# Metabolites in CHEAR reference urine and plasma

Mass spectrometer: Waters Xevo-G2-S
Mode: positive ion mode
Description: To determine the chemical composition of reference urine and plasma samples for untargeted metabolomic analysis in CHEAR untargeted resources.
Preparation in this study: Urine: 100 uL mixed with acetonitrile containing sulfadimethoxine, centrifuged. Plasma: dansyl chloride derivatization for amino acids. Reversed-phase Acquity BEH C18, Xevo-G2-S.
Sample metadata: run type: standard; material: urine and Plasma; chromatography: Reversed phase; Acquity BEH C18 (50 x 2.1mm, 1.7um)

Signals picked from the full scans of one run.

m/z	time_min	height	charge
159.956	6.44	2.8e2	-
181.998	6.44	2.8e2	-
107.062	6.44	2.7e2	-
383.863	6.44	2.7e2	-
178.124	6.44	2.3e2	-
327.192	6.44	1.5e2	-
201.977	6.46	4.7e2	-
94.044	6.46	3.7e2	-
100.509	6.46	3.5e2	-
140.961	6.46	3.4e2	-
304.881	6.46	2.8e2	-
174.092	6.46	2.2e2	-
151.042	6.46	1.6e2	-
165.996	6.46	1.5e2	-
284.217	6.48	4.1e2	-
195.991	6.48	3.9e2	-
389.254	6.48	3.7e2	-
255.945	6.48	3.2e2	-
208.097	6.48	3.0e2	-
136.990	6.48	2.0e2	-
416.281	6.49	3.3e2	-
337.110	6.49	3.1e2	-
143.996	6.49	3.1e2	-
96.961	6.49	2.7e2	-
141.951	6.51	4.8e2	-
81.520	6.51	4.7e2	-
112.514	6.51	4.2e2	-
184.959	6.51	3.6e2	-
432.279	6.51	3.6e2	-
258.909	6.51	3.3e2	-
130.972	6.51	2.3e2	-
437.239	6.51	2.3e2	-
92.966	6.51	1.8e2	-
331.879	6.53	4.4e2	-
110.026	6.53	3.9e2	-
328.242	6.53	2.9e2	-
296.865	6.53	2.7e2	-
145.977	6.53	2.4e2	-
178.949	6.53	1.9e2	-
171.991	6.55	4.2e2	-
236.949	6.55	3.8e2	-
90.526	6.55	2.9e2	-
557.274	6.55	2.9e2	-
230.139	6.55	1.8e2	-
108.070	6.57	4.7e2	-
328.231	6.57	3.9e2	-
737.499	6.57	2.5e2	-
401.840	6.60	2.9e2	-
185.986	6.60	2.8e2	-
187.964	6.60	2.6e2	-
156.960	6.60	2.2e2	-
154.990	6.60	2.2e2	-
252.216	6.62	4.1e2	-
168.011	6.62	3.4e2	-
181.980	6.62	3.4e2	-
111.534	6.62	3.1e2	-
445.287	6.62	3.0e2	-
288.904	6.62	2.9e2	-
159.970	6.62	2.7e2	-
178.124	6.62	2.6e2	-
176.973	6.62	2.4e2	-
131.159	6.62	1.4e2	-
372.258	6.63	4.1e2	-
285.903	6.63	3.4e2	-
143.955	6.63	2.7e2	-
393.212	6.63	1.8e2	-
132.034	6.65	4.2e2	-
114.015	6.65	4.1e2	-
151.036	6.65	3.6e2	-
545.339	6.65	2.9e2	-
90.507	6.65	2.9e2	-
264.936	6.65	2.7e2	-
416.301	6.65	2.3e2	-
344.228	6.67	3.9e2	-
190.980	6.67	3.2e2	-
183.997	6.67	3.1e2	-
382.313	6.67	3.1e2	-
280.084	6.67	2.7e2	-
389.240	6.67	2.5e2	-
354.292	6.67	2.4e2	-
158.153	6.67	2.1e2	-
102.011	6.67	1.8e2	-
208.096	6.68	3.5e2	-
174.088	6.70	4.3e2	-
290.027	6.70	4.3e2	-
253.073	6.70	3.4e2	-
94.046	6.70	3.0e2	-
358.266	6.70	2.9e2	-
143.999	6.70	2.2e2	-
287.912	6.70	1.9e2	-
278.892	6.70	1.7e2	-
261.133	6.72	5.1e2	-
158.009	6.72	4.6e2	-
194.123	6.72	4.1e2	-
396.328	6.72	3.9e2	-
132.524	6.72	3.8e2	-
184.111	6.72	3.6e2	-
337.091	6.72	2.8e2	-
331.875	6.72	2.6e2	-
447.284	6.72	2.4e2	-
